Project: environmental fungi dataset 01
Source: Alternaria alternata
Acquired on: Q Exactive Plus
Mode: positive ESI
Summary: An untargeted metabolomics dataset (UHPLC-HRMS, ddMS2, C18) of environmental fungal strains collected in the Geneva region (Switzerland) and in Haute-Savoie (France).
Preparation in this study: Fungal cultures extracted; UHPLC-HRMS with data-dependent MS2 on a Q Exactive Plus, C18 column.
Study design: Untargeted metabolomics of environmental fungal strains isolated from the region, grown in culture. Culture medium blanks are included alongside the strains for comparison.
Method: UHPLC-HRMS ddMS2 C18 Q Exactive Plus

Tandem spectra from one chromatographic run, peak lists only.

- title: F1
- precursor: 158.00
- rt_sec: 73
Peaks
78.9977  155
97.0081  492
98.9757  34
102.0917  33
106.9923  259
116.9860  59
125.0027  1000
134.9963  40
139.0178  43

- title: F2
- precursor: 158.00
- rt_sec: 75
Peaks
78.9977  153
97.0081  460
98.9758  32
106.9923  285
111.9685  39
116.9860  35
125.0027  1000
139.0181  44

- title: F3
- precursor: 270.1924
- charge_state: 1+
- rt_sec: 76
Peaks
70.0659  70
71.0498  27
86.0970  58
98.0605  165
138.1274  41
166.1226  46
183.1491  142
211.1440  373
253.1660  91
270.1924  1000

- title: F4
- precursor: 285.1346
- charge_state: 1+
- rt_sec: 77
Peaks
70.0660  41
82.0533  73
83.0610  68
110.0717  519
120.0810  181
166.0614  65
212.1182  114
257.1397  102
268.1074  41
285.1345  1000

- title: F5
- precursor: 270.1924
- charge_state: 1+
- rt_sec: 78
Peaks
70.0658  94
86.0970  57
98.0605  168
138.1278  39
166.1224  48
183.1492  176
211.1441  360
242.1974  30
253.1657  82
270.1924  1000

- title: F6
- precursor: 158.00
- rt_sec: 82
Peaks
78.9977  136
97.0081  477
106.9924  274
116.9861  33
125.0027  1000
139.0180  40

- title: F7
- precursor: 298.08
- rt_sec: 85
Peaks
61.0115  48
136.0618  1000
267.9990  31

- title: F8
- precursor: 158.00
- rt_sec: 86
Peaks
78.9976  147
97.0080  492
106.9923  276
125.0026  1000
139.0183  45

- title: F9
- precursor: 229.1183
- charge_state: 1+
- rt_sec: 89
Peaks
70.0658  157
85.0402  220
86.0970  392
113.0348  106
113.1076  161
116.0708  478
141.1022  545
169.0971  142
211.1076  1000
229.1186  83

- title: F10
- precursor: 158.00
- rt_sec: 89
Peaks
78.9976  158
97.0080  481
106.9922  266
125.0026  1000
139.0183  49

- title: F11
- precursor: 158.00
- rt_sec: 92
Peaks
78.9976  143
97.0080  505
106.9923  269
125.0026  1000
139.0181  44

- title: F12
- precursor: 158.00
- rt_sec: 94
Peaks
78.9976  141
97.0080  502
106.9922  277
125.0026  1000
139.0180  44

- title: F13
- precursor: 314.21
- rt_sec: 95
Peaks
70.0658  1000
72.0814  259
84.0814  48
86.0969  63
110.0716  50
136.0616  41
169.1334  139
197.1283  178
215.1388  719
314.2074  438

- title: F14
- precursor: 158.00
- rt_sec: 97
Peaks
78.9976  135
97.0080  469
106.9922  271
125.0026  1000
139.0181  39

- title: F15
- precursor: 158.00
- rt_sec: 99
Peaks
78.9976  148
97.0080  497
106.9923  287
125.0026  1000
139.0179  34

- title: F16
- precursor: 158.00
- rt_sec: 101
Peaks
78.9977  142
97.0080  461
106.9923  245
125.0027  1000
139.0179  48

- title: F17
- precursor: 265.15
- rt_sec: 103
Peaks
55.0550  75
70.0659  32
72.0815  1000
120.0809  141
166.0861  148

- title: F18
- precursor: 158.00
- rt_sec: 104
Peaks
78.9976  132
97.0080  480
106.9923  258
125.0026  1000
139.0180  39

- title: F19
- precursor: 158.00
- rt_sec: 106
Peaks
78.9976  131
97.0080  485
106.9922  286
125.0025  1000
139.0179  41

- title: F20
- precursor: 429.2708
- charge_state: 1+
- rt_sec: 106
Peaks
70.0658  812
72.0814  40
84.0813  32
86.0969  350
98.9847  42
199.1803  60
203.1024  1000
217.1183  49
229.1543  35
429.2755  117

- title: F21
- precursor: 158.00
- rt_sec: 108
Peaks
78.9977  177
97.0080  528
106.9923  302
125.0027  1000
139.0181  41
158.0028  33

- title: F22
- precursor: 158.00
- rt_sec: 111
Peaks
78.9976  165
97.0080  514
106.9923  284
125.0026  1000
139.0181  43

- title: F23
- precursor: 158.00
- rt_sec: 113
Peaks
78.9977  130
97.0081  507
106.9923  274
125.0027  1000
139.0183  44

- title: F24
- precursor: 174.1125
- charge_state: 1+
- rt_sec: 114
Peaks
86.0970  1000
128.1071  261
132.1020  284

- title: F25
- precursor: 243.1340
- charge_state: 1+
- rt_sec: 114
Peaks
70.0658  91
84.0450  804
84.0813  111
86.0970  1000
129.0660  72
132.1020  654
141.0658  53
197.1284  735
225.1232  60
243.1337  206

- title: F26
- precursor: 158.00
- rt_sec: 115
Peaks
78.9976  153
97.0081  478
106.9923  280
125.0027  1000
139.0182  43

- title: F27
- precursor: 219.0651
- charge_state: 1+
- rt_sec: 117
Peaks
81.0341  33
121.0286  170
136.0616  20
139.0390  30
144.0442  23
160.0754  28
161.0596  71
189.0545  302
202.0861  24
219.0651  1000

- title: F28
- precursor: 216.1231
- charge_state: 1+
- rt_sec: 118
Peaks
86.0971  73
110.0605  67
114.0553  97
126.1280  103
152.1071  166
154.1227  94
156.0656  61
170.1176  1000
198.1126  196
216.1232  832

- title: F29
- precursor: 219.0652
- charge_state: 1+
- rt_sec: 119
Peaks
81.0342  36
121.0287  179
133.0649  15
136.0621  15
139.0391  27
149.0234  20
161.0598  60
176.0468  13
189.0547  306
219.0653  1000

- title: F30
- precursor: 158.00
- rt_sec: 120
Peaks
78.9977  148
97.0081  514
106.9924  289
125.0027  1000
139.0182  46

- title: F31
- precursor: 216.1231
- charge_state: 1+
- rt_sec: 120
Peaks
83.0861  69
84.0815  77
86.0970  80
114.0553  105
126.1278  105
152.1071  174
154.1228  84
170.1175  1000
198.1125  208
216.1231  800

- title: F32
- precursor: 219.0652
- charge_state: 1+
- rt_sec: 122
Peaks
81.0342  35
121.0287  179
133.0649  20
136.0617  20
139.0389  24
149.0236  17
161.0597  69
176.0467  14
189.0546  311
219.0652  1000

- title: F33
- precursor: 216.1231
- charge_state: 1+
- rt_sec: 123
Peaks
84.0814  65
86.0970  74
110.0604  62
114.0553  97
126.1280  92
152.1070  164
154.1227  84
170.1176  1000
198.1125  206
216.1231  812

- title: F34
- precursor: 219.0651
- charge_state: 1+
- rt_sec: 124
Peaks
81.0341  39
121.0286  182
133.0648  18
136.0616  19
139.0390  31
149.0234  19
161.0597  68
176.0468  15
189.0546  323
219.0652  1000

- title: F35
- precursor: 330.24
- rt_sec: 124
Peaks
55.0550  64
70.0659  313
72.0815  1000
84.0815  66
86.0970  400
171.1490  337
185.1650  98
199.1439  386
213.1595  110
330.2385  68

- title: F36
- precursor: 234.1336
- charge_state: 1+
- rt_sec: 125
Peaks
55.0551  46
83.0498  90
89.0603  39
101.0601  43
111.0444  200
129.0548  53
155.0703  215
173.0809  357
199.0966  56
217.1071  1000

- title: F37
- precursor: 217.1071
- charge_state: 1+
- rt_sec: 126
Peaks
55.0551  181
83.0498  371
89.0604  162
101.0602  178
111.0445  722
129.0549  140
155.0703  896
173.0810  1000
199.0967  116
217.1071  962

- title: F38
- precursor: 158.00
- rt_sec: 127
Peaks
78.9977  144
97.0081  490
106.9923  288
125.0027  1000
139.0183  41

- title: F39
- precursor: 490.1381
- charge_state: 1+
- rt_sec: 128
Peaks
70.0660  38
86.0971  37
121.0288  89
161.0603  42
189.0546  335
219.0652  1000
454.1177  46
472.1273  183
490.1383  269

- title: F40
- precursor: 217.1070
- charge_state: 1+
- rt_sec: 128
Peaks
55.0551  183
83.0498  358
89.0603  147
101.0602  164
111.0444  674
129.0548  152
155.0702  842
173.0809  967
199.0970  123
217.1071  1000

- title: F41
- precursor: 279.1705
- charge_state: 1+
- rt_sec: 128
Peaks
70.0659  41
86.0971  1000
120.0811  618
149.0234  153
166.0862  117
279.1702  167

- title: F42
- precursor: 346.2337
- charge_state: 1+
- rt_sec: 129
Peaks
69.0706  82
70.0659  184
74.0607  315
86.0971  1000
142.1228  131
187.1442  611
215.1391  877
233.1497  301
328.2231  84
346.2336  211

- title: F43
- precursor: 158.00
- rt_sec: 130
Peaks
78.9977  154
97.0081  490
106.9923  273
125.0027  1000
139.0184  47

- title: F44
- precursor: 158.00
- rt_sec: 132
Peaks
78.9977  137
97.0081  491
106.9923  265
125.0027  1000
139.0181  37

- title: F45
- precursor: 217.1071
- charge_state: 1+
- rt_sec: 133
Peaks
55.0550  196
83.0498  354
89.0602  166
101.0601  155
111.0444  632
129.0547  196
155.0702  879
173.0808  1000
199.0966  113
217.1069  952

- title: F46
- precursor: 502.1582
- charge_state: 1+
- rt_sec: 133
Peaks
70.0658  47
121.0286  92
161.0597  45
189.0545  317
219.0651  1000
370.1140  54
502.1568  262

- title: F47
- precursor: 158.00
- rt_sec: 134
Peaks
78.9977  151
97.0081  490
106.9923  295
125.0027  1000
139.0181  51

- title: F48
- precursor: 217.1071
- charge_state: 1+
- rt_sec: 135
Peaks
55.0550  195
83.0497  354
89.0603  158
101.0602  176
111.0444  629
129.0547  225
155.0702  836
173.0808  1000
199.0965  114
217.1069  990

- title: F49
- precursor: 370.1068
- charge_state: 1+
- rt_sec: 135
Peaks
70.0658  42
86.0717  36
87.0796  88
121.0285  91
152.0488  496
161.0597  45
189.0545  312
219.0650  1000
370.1067  551

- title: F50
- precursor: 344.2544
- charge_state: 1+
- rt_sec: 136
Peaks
55.0550  48
70.0659  207
72.0815  605
86.0970  1000
120.0810  47
185.1652  472
213.1599  573
231.1713  32
344.2545  117

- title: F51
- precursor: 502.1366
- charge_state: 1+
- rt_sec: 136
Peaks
121.0286  85
161.0597  40
189.0545  294
219.0650  1000
484.1279  35
502.1375  202

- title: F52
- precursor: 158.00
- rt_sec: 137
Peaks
78.9976  146
97.0080  495
106.9923  299
125.0026  1000
139.0180  42
148.0186  31

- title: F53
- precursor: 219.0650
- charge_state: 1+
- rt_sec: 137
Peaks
81.0341  39
105.0703  12
121.0286  187
133.0648  18
139.0390  30
149.0234  22
161.0597  67
176.0468  15
189.0546  322
219.0651  1000

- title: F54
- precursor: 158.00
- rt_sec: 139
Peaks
78.9977  145
97.0082  455
106.9924  273
125.0028  1000
139.0184  40

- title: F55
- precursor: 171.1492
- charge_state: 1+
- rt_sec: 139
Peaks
55.0551  97
72.0452  550
83.0863  146
89.0716  562
97.0080  45
103.9403  26
126.9556  55
144.9662  57
148.0187  36
171.1494  1000

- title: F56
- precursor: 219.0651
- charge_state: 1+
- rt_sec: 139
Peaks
81.0342  36
105.0704  12
121.0287  185
133.0649  18
139.0390  19
149.0234  22
161.0598  63
176.0468  14
189.0547  313
219.0652  1000

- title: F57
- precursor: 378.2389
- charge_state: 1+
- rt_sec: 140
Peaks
69.0707  82
70.0659  124
72.0815  499
86.0971  1000
120.0810  111
166.0867  55
185.1650  553
213.1598  744
265.1553  47
378.2389  133

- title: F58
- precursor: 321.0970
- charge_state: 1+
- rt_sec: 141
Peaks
189.0546  207
219.0651  642
233.0806  87
241.0857  52
242.0569  59
257.0809  241
261.0758  50
285.0756  318
303.0862  1000
321.0966  239

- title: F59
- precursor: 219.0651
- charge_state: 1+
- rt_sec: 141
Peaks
81.0341  35
121.0286  177
133.0649  18
139.0390  27
149.0234  20
161.0597  67
176.0469  14
189.0546  320
204.0417  11
219.0652  1000

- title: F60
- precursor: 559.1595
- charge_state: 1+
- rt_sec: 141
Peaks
121.0287  88
161.0596  39
189.0546  322
219.0652  1000
541.1490  55
559.1589  297

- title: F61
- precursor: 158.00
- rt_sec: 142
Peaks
78.9977  155
97.0081  495
106.9923  282
125.0027  1000
139.0184  40

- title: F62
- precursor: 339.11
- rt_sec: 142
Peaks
65.9453  107
70.0659  79
189.0546  250
219.0650  708
233.0806  115
242.0573  82
257.0811  244
285.0759  380
303.0864  1000
321.0971  369

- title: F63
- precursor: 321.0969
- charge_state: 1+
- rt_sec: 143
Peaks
189.0547  200
219.0652  657
233.0807  91
241.0860  45
242.0578  55
257.0808  215
261.0762  51
285.0757  303
303.0863  1000
321.0967  198

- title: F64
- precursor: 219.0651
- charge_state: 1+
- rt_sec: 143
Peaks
81.0341  41
121.0286  181
133.0648  18
139.0391  30
149.0235  20
161.0597  69
176.0469  15
189.0546  318
204.0416  12
219.0652  1000

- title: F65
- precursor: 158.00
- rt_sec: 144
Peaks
78.9977  152
97.0081  482
106.9924  281
125.0027  1000
139.0181  41
158.0029  34

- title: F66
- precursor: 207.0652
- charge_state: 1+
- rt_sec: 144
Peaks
105.0703  73
133.0650  77
151.0752  36
161.0598  64
164.0466  32
179.0704  1000
207.0652  369

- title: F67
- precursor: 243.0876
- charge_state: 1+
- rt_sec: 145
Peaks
70.0659  8
130.0648  7
145.0759  35
170.0712  32
172.0868  186
195.0926  18
198.0664  90
200.0819  20
216.0766  126
243.0878  1000

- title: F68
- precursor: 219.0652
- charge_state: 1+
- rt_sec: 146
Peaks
81.0341  37
105.0704  11
121.0286  164
133.0650  16
139.0390  28
149.0234  21
161.0597  63
176.0467  15
189.0546  291
219.0652  1000

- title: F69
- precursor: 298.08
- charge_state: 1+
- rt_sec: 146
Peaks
70.0658  197
73.0477  339
91.0579  500
219.0652  306
221.0708  176
226.0435  257
267.0010  152
267.9991  1000
282.0506  399
284.0312  587

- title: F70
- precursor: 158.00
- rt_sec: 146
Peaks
78.9977  152
97.0081  470
106.9923  282
125.0027  1000
139.0181  43

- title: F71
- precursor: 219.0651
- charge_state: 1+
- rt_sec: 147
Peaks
81.0341  31
105.0702  12
121.0286  173
133.0650  15
139.0390  30
149.0232  16
161.0596  65
176.0472  16
189.0546  299
219.0652  1000

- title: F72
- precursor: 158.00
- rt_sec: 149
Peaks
78.9977  161
97.0081  494
106.9923  289
125.0027  1000
139.0182  45

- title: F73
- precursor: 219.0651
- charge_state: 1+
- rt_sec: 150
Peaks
81.0342  39
121.0287  172
133.0651  17
139.0389  32
149.0233  18
161.0596  63
176.0474  14
189.0546  315
204.0421  12
219.0652  1000

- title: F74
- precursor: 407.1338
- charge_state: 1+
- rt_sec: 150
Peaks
66.0778  134
70.0661  59
121.0287  31
161.0600  40
189.0544  296
219.0653  1000
219.0868  39
375.1071  347
407.1299  169

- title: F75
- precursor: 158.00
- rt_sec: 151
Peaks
78.9978  141
97.0082  483
106.9924  262
125.0028  1000
139.0183  43

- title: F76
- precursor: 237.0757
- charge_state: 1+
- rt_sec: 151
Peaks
121.0287  107
161.0598  53
189.0547  251
219.0652  1000

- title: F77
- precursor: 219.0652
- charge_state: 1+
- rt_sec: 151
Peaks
81.0342  32
105.0705  11
121.0287  177
133.0649  18
139.0392  17
149.0234  21
161.0598  64
176.0468  13
189.0547  289
219.0653  1000

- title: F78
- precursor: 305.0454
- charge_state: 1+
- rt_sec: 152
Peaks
189.0543  75
219.0651  134
223.0236  100
241.0472  1000
245.0448  103
287.0915  625

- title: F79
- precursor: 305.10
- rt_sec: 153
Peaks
65.9669  40
189.0547  121
219.0652  205
223.0238  147
241.0473  469
245.0446  169
259.0966  37
287.0916  1000
305.1022  388

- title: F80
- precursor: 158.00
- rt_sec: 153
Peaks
78.9978  158
97.0082  463
106.9924  290
125.0028  1000
139.0184  46

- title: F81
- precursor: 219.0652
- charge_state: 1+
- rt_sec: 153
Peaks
81.0343  30
121.0288  173
133.0650  13
139.0393  17
149.0235  20
161.0599  67
176.0471  17
189.0548  315
204.0423  11
219.0654  1000

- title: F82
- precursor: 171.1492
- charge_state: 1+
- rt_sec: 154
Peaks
55.0551  113
69.0706  50
72.0452  531
83.0862  172
89.0716  587
97.0080  36
126.9556  49
144.9660  53
148.0188  47
171.1494  1000

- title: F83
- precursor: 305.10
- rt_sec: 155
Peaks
189.0549  110
219.0654  186
223.0238  125
241.0472  267
245.0447  183
287.0917  1000
305.1022  366

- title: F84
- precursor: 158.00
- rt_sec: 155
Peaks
78.9977  154
97.0081  494
106.9924  300
125.0028  1000
139.0184  46
158.0028  30

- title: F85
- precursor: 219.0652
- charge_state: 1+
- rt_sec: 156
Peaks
81.0342  35
105.0705  11
121.0287  195
133.0652  17
139.0391  17
149.0235  25
161.0598  64
176.0467  14
189.0547  307
219.0653  1000

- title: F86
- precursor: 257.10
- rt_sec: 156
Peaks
170.0710  38
172.0871  17
198.0663  121
200.0828  9
216.0769  171
239.0929  58
244.0721  6
257.1033  1000

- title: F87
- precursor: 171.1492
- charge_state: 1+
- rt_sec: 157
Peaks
55.0552  119
69.0707  65
72.0452  555
83.0862  181
89.0716  609
97.0080  43
126.9557  57
144.9659  52
148.0184  46
171.1493  1000

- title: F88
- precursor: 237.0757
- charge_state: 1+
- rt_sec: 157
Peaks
121.0287  100
161.0598  52
189.0547  237
213.9226  34
219.0653  1000

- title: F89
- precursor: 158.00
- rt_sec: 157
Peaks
78.9977  142
97.0081  502
106.9924  272
125.0028  1000
139.0182  40

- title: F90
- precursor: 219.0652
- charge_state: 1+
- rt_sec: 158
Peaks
81.0341  36
105.0705  10
121.0286  184
133.0648  13
139.0390  22
149.0235  22
161.0597  69
176.0468  14
189.0547  305
219.0652  1000

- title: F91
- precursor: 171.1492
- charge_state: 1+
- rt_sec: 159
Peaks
55.0551  112
69.0705  42
72.0452  583
83.0862  153
84.0815  65
89.0716  616
97.0079  50
126.9555  58
148.0185  60
171.1493  1000

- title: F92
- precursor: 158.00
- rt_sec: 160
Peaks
78.9977  151
97.0081  503
106.9924  282
125.0028  1000
139.0183  44

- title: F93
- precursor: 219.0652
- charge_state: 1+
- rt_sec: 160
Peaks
81.0342  33
105.0703  10
121.0286  177
133.0648  13
139.0391  22
149.0234  22
161.0597  67
176.0471  14
189.0546  290
219.0652  1000

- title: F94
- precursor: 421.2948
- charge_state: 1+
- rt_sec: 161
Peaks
111.0809  138
121.1015  177
147.0804  75
213.1280  143
231.1384  69
355.2645  118
367.2632  192
385.2747  844
403.2848  1000
421.2946  570

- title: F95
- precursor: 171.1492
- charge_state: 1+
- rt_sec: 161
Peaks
55.0552  137
69.0708  62
72.0452  545
83.0863  161
89.0716  613
97.0082  39
126.9558  57
144.9661  52
148.0188  64
171.1493  1000

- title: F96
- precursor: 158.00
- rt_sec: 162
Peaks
78.9977  138
97.0081  469
106.9924  276
125.0028  1000
139.0183  44

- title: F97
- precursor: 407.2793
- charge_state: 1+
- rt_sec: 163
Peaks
121.1014  131
173.0961  177
187.1114  105
199.1120  124
327.2326  346
345.2425  1000
353.2482  129
371.2574  206
389.2684  237
407.2797  585

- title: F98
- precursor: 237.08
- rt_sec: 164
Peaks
55.9352  45
121.0288  97
153.0549  43
161.0598  45
189.0547  241
213.9227  130
219.0653  1000

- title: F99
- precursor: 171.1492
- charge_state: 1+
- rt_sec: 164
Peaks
53.9398  34
55.0551  132
72.0452  553
83.0862  155
89.0716  639
97.0081  55
126.9559  58
144.9663  59
148.0186  56
171.1493  1000

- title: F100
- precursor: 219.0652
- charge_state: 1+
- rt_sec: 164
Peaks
81.0342  34
105.0703  12
121.0286  166
133.0647  16
139.0390  29
149.0234  21
161.0597  60
176.0467  12
189.0547  320
219.0653  1000
